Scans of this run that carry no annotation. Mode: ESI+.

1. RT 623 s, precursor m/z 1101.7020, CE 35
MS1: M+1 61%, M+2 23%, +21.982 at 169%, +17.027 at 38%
Major (20-100%)	665.224 / 666.350 / 1043.345 / 1083.517
Moderate (5-20%)	339.235 / 485.216 / 486.205 / 607.232 / 647.240 / 648.252 / 892.285 / 1044.507 / 1084.652
Minor (0-5%)	357.176 / 391.305 / 504.302 / 514.228 / 598.255 / 608.316 / 632.313 / 745.412 / 833.513 / 834.350 / 859.476 / 891.312 / 893.409 / 988.836

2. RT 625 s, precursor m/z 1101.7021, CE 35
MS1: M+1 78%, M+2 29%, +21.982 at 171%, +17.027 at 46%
Major (20-100%)	647.254 / 665.264 / 666.233 / 1043.437
Moderate (5-20%)	339.246 / 485.315 / 486.257 / 607.316 / 632.318 / 648.330 / 745.395 / 891.437 / 892.389 / 1044.497 / 1083.573 / 1084.657
Minor (0-5%)	357.170 / 391.275 / 504.132 / 514.200 / 536.300 / 598.317 / 637.390 / 834.461 / 859.343 / 893.432 / 970.446 / 971.645

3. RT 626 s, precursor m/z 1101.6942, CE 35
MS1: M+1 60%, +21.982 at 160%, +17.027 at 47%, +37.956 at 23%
Major (20-100%)	647.328 / 665.244 / 666.217 / 1043.376 / 1083.600
Moderate (5-20%)	485.242 / 486.202 / 607.275 / 648.359 / 892.454 / 1044.451 / 1084.661
Minor (0-5%)	339.163 / 504.180 / 536.346 / 632.277 / 745.208 / 833.751 / 834.551 / 859.334 / 891.751 / 971.523

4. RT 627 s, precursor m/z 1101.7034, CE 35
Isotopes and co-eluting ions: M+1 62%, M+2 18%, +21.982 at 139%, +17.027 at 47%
Major (20-100%)	665.253 / 666.250 / 1043.385 / 1083.530
Moderate (5-20%)	485.275 / 486.281 / 607.304 / 647.281 / 648.279 / 891.425 / 892.325 / 893.289 / 1044.461 / 1084.538
Minor (0-5%)	339.333 / 504.411 / 514.184 / 536.295 / 608.344 / 632.248 / 633.444 / 667.272 / 745.307 / 746.284 / 834.048 / 859.247 / 989.350 / 1085.563

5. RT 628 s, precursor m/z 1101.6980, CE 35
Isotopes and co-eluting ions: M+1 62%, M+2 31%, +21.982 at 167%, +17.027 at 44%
Major (20-100%)	665.289 / 666.245 / 1043.439 / 1044.423
Moderate (5-20%)	485.229 / 486.249 / 607.289 / 647.269 / 648.319 / 891.545 / 892.409 / 893.380 / 1083.548 / 1084.565
Minor (0-5%)	339.201 / 391.348 / 487.295 / 504.185 / 536.193 / 608.429 / 632.424 / 649.516 / 667.286 / 746.376 / 834.171 / 835.295 / 859.340 / 1085.573

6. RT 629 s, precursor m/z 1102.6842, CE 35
Major (20-100%)	665.253 / 666.275 / 1043.477
Moderate (5-20%)	339.184 / 485.303 / 486.252 / 607.291 / 647.282 / 648.356 / 667.244 / 891.512 / 892.384 / 893.367 / 1044.438 / 1083.593 / 1084.595
Minor (0-5%)	372.242 / 504.258 / 514.267 / 536.284 / 608.296 / 632.416 / 745.342 / 834.511 / 859.363 / 970.520 / 989.127 / 1085.618

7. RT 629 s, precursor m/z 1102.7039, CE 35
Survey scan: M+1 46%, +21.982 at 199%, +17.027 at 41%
Major (20-100%)	665.274 / 666.280 / 1043.467
Moderate (5-20%)	339.214 / 485.273 / 486.274 / 607.250 / 608.363 / 647.329 / 648.409 / 745.359 / 891.685 / 892.420 / 893.505 / 1044.412 / 1083.605 / 1084.648
Minor (0-5%)	487.386 / 504.273 / 598.444 / 632.281 / 667.232 / 834.276 / 835.395 / 859.332 / 875.453 / 970.455 / 1085.728

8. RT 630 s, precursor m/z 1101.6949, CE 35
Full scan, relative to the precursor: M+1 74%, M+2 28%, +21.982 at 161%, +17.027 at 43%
Major (20-100%)	647.287 / 665.234 / 666.324 / 1043.427 / 1083.656
Moderate (5-20%)	485.228 / 486.323 / 504.286 / 607.230 / 632.344 / 648.406 / 745.356 / 834.119 / 892.393 / 1044.509 / 1084.693
Minor (0-5%)	339.152 / 391.176 / 514.223 / 536.254 / 598.275 / 619.201 / 859.376 / 875.074 / 891.312 / 893.588 / 970.436 / 971.391

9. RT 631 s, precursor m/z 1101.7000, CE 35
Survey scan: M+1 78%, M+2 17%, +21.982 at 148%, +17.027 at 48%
Major (20-100%)	665.266 / 666.320 / 1043.399 / 1083.517
Moderate (5-20%)	485.255 / 486.232 / 607.267 / 647.284 / 648.257 / 834.341 / 892.345 / 1044.563 / 1084.575
Minor (0-5%)	339.211 / 391.226 / 504.331 / 514.203 / 598.495 / 632.252 / 745.366 / 833.658 / 859.604 / 873.680 / 891.477 / 970.547 / 1004.982

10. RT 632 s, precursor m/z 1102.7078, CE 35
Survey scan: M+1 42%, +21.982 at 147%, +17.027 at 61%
Major (20-100%)	665.279 / 666.258 / 1043.414 / 1083.606
Moderate (5-20%)	485.233 / 486.255 / 504.298 / 607.266 / 647.300 / 648.270 / 834.428 / 892.346 / 893.381 / 1044.493 / 1084.543 / 1085.810
Minor (0-5%)	339.219 / 391.224 / 487.300 / 608.304 / 632.182 / 667.243 / 745.160 / 746.317 / 859.455 / 891.286 / 988.583 / 1045.571

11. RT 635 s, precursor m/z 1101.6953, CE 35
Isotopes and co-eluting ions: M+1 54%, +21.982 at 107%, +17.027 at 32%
Major (20-100%)	647.353 / 665.282 / 666.296 / 1043.448 / 1083.622
Moderate (5-20%)	338.992 / 485.215 / 486.204 / 607.265 / 648.265 / 891.641 / 892.429 / 1044.614 / 1084.607
Minor (0-5%)	391.118 / 487.308 / 504.132 / 514.246 / 536.131 / 598.333 / 608.299 / 619.428 / 632.290 / 745.339 / 834.334 / 859.295 / 988.536 / 1073.550

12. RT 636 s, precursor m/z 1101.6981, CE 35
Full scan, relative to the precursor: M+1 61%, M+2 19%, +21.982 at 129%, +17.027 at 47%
Major (20-100%)	665.263 / 666.247 / 1043.442
Moderate (5-20%)	485.291 / 486.320 / 607.183 / 632.318 / 647.279 / 648.321 / 834.336 / 892.341 / 1044.617 / 1083.592 / 1084.623
Minor (0-5%)	339.313 / 357.313 / 504.275 / 514.283 / 536.255 / 608.257 / 745.266 / 746.254 / 859.392 / 970.618 / 988.483

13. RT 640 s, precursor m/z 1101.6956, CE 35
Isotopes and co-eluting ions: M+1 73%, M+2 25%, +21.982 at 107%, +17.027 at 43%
Major (20-100%)	665.263 / 666.343 / 1043.383 / 1083.583
Moderate (5-20%)	485.309 / 486.347 / 607.378 / 647.287 / 892.376 / 1084.625
Minor (0-5%)	339.148 / 391.222 / 504.244 / 514.330 / 536.400 / 598.440 / 608.282 / 632.258 / 648.324 / 745.260 / 834.446 / 859.398 / 891.450 / 893.413 / 970.377 / 988.405 / 1044.381

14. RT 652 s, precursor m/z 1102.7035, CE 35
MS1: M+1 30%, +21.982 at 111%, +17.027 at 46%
Major (20-100%)	647.250 / 665.266 / 666.277 / 1043.412
Moderate (5-20%)	485.331 / 486.366 / 607.307 / 648.360 / 834.292 / 891.629 / 892.425 / 893.396 / 1044.433 / 1083.610 / 1084.629
Minor (0-5%)	339.176 / 391.286 / 487.202 / 504.308 / 514.234 / 536.294 / 608.290 / 632.416 / 667.334 / 745.249 / 860.397 / 1045.499 / 1085.626

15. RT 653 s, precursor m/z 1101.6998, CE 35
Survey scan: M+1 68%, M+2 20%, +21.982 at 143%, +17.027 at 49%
Major (20-100%)	665.266 / 666.342 / 1043.407 / 1083.572
Moderate (5-20%)	485.237 / 486.199 / 607.302 / 632.388 / 647.273 / 648.323 / 891.338 / 892.358 / 1044.455 / 1084.636
Minor (0-5%)	339.215 / 504.245 / 514.477 / 598.412 / 608.391 / 745.344 / 834.288 / 859.372 / 875.095 / 893.342 / 971.412 / 988.449

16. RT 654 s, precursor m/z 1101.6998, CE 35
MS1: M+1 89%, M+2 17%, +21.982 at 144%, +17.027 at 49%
Major (20-100%)	647.250 / 665.273 / 666.305 / 892.351 / 1043.390 / 1083.545
Moderate (5-20%)	485.332 / 486.319 / 514.226 / 607.268 / 632.326 / 648.357 / 834.387 / 1044.512 / 1084.528
Minor (0-5%)	339.145 / 357.194 / 391.245 / 504.211 / 535.108 / 598.377 / 608.480 / 874.392 / 891.519 / 893.409 / 970.508 / 971.648 / 988.410

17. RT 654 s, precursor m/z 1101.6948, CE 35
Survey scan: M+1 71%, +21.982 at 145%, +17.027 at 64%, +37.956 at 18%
Major (20-100%)	647.251 / 665.239 / 1043.402 / 1083.517
Moderate (5-20%)	485.210 / 486.174 / 607.305 / 648.273 / 666.246 / 891.563 / 892.362 / 1084.522
Minor (0-5%)	339.221 / 391.227 / 504.232 / 514.179 / 536.359 / 632.201 / 745.219 / 833.469 / 834.285 / 859.470 / 970.561 / 971.580 / 988.499 / 1044.553

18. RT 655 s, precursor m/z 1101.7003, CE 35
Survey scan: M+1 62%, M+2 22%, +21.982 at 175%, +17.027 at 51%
Major (20-100%)	647.301 / 665.273 / 666.239 / 1043.429 / 1083.616
Moderate (5-20%)	339.138 / 485.258 / 486.266 / 607.253 / 648.416 / 892.450 / 1044.549 / 1084.641
Minor (0-5%)	391.177 / 504.147 / 514.333 / 536.278 / 608.346 / 632.264 / 745.411 / 834.494 / 859.241 / 874.431 / 891.492 / 970.502 / 988.403 / 1073.584

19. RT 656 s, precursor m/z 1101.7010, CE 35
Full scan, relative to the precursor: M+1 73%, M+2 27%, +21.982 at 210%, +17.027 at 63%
Major (20-100%)	665.271 / 666.241 / 1043.392 / 1083.537
Moderate (5-20%)	485.355 / 486.243 / 504.222 / 607.284 / 647.296 / 648.420 / 892.467 / 1044.419 / 1084.684
Minor (0-5%)	339.243 / 391.288 / 514.408 / 536.113 / 598.337 / 632.337 / 745.416 / 833.762 / 834.465 / 859.326 / 890.873 / 891.702 / 970.374 / 971.484

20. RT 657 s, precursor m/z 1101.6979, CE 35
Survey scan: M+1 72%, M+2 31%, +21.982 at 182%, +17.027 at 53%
Major (20-100%)	647.293 / 665.252 / 666.346 / 1043.475 / 1083.567
Moderate (5-20%)	485.341 / 486.312 / 607.319 / 648.268 / 892.444 / 1044.605 / 1084.720
Minor (0-5%)	339.181 / 357.300 / 391.120 / 456.208 / 504.332 / 514.289 / 536.099 / 598.377 / 632.207 / 745.360 / 746.224 / 834.315 / 859.199 / 874.344 / 891.391 / 988.500

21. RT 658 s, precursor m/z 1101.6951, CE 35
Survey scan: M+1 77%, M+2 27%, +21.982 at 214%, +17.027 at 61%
Major (20-100%)	647.303 / 665.249 / 666.271 / 1043.432
Moderate (5-20%)	339.250 / 485.322 / 486.199 / 607.233 / 632.389 / 648.357 / 891.313 / 892.394 / 1044.482 / 1083.518 / 1084.616
Minor (0-5%)	391.296 / 504.232 / 514.281 / 536.385 / 608.278 / 745.332 / 746.255 / 859.425 / 875.272 / 970.486 / 971.353

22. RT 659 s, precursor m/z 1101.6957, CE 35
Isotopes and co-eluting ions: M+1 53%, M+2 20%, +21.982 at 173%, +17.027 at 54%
Major (20-100%)	665.265 / 666.270 / 1043.462
Moderate (5-20%)	339.244 / 485.330 / 486.342 / 607.221 / 647.245 / 648.377 / 892.356 / 1044.591 / 1083.561 / 1084.682
Minor (0-5%)	504.194 / 514.248 / 536.229 / 598.341 / 608.210 / 632.316 / 745.314 / 834.373 / 859.385 / 891.370 / 893.396 / 970.575 / 1073.520

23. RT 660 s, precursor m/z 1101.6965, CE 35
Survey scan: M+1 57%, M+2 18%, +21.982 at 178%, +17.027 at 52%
Major (20-100%)	647.340 / 665.249 / 666.248 / 1043.418 / 1083.566
Moderate (5-20%)	339.164 / 485.295 / 486.228 / 504.240 / 607.276 / 648.462 / 891.521 / 892.395 / 1084.643
Minor (0-5%)	391.266 / 514.206 / 536.344 / 598.334 / 632.374 / 637.419 / 745.268 / 834.368 / 859.522 / 874.447 / 970.569 / 1044.581

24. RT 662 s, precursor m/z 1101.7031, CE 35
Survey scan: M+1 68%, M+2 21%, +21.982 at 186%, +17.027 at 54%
Major (20-100%)	647.258 / 665.328 / 666.277 / 1043.410 / 1083.623
Moderate (5-20%)	485.336 / 486.225 / 607.400 / 648.414 / 891.697 / 892.448 / 1044.584 / 1084.618
Minor (0-5%)	339.110 / 372.256 / 391.212 / 504.318 / 514.223 / 536.318 / 598.412 / 632.292 / 745.296 / 746.346 / 834.327 / 859.362 / 893.423 / 988.457

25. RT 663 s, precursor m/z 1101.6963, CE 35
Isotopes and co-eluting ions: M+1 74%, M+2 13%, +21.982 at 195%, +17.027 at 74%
Major (20-100%)	647.253 / 665.264 / 666.385 / 1043.423 / 1083.597
Moderate (5-20%)	339.151 / 485.382 / 486.269 / 607.314 / 648.268 / 834.406 / 892.330 / 1044.517 / 1084.717
Minor (0-5%)	391.387 / 504.321 / 514.182 / 536.277 / 598.475 / 632.322 / 745.193 / 859.427 / 891.419 / 988.553

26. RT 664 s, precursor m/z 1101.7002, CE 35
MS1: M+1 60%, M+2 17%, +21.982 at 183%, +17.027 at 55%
Major (20-100%)	647.261 / 665.214 / 666.299 / 1043.365
Moderate (5-20%)	485.274 / 486.205 / 607.291 / 648.377 / 891.679 / 892.470 / 1044.460 / 1083.557 / 1084.571
Minor (0-5%)	339.185 / 357.248 / 391.217 / 504.193 / 598.252 / 608.362 / 632.318 / 745.193 / 834.424 / 859.245 / 893.516 / 970.418 / 971.426 / 988.475

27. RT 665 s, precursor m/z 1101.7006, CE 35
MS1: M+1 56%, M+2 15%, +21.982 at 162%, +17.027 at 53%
Major (20-100%)	647.286 / 665.279 / 666.294 / 1043.363 / 1083.508
Moderate (5-20%)	485.250 / 486.259 / 607.284 / 632.179 / 648.421 / 745.325 / 834.323 / 891.525 / 892.373 / 1084.689
Minor (0-5%)	339.192 / 391.270 / 504.311 / 514.275 / 536.255 / 598.338 / 859.531 / 970.436 / 1044.471 / 1073.478

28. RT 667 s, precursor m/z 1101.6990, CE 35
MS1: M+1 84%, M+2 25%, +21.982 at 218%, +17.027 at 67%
Major (20-100%)	647.283 / 665.228 / 666.365 / 1043.394
Moderate (5-20%)	485.291 / 486.284 / 607.292 / 892.369 / 1044.441 / 1083.626 / 1084.757
Minor (0-5%)	339.237 / 391.302 / 487.170 / 504.161 / 536.258 / 598.274 / 608.474 / 632.304 / 648.267 / 745.381 / 834.348 / 859.300 / 891.606 / 893.370 / 988.489

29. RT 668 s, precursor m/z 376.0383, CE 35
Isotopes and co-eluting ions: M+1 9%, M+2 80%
Major (20-100%)	307.938
Moderate (5-20%)	309.069

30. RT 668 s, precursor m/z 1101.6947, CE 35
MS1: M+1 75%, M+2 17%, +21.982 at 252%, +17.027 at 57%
Major (20-100%)	647.297 / 665.251 / 666.253 / 1043.378 / 1083.562
Moderate (5-20%)	339.161 / 485.253 / 486.233 / 607.266 / 648.286 / 834.408 / 891.430 / 892.335 / 1044.504 / 1084.716
Minor (0-5%)	357.133 / 372.059 / 391.376 / 504.263 / 514.184 / 536.283 / 608.340 / 632.171 / 745.247 / 859.599 / 893.456 / 970.678 / 988.482

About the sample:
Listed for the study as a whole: Arabidopsis thaliana, blank sample
Acquired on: LTQ-FT (Thermo Fisher Scientific)
Run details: ecotype: Col-0; organism: Arabidopsis thaliana; tissue: leaf; genotype: wild-type
Study: Arabidopsis thaliana leaf metabolite analysis
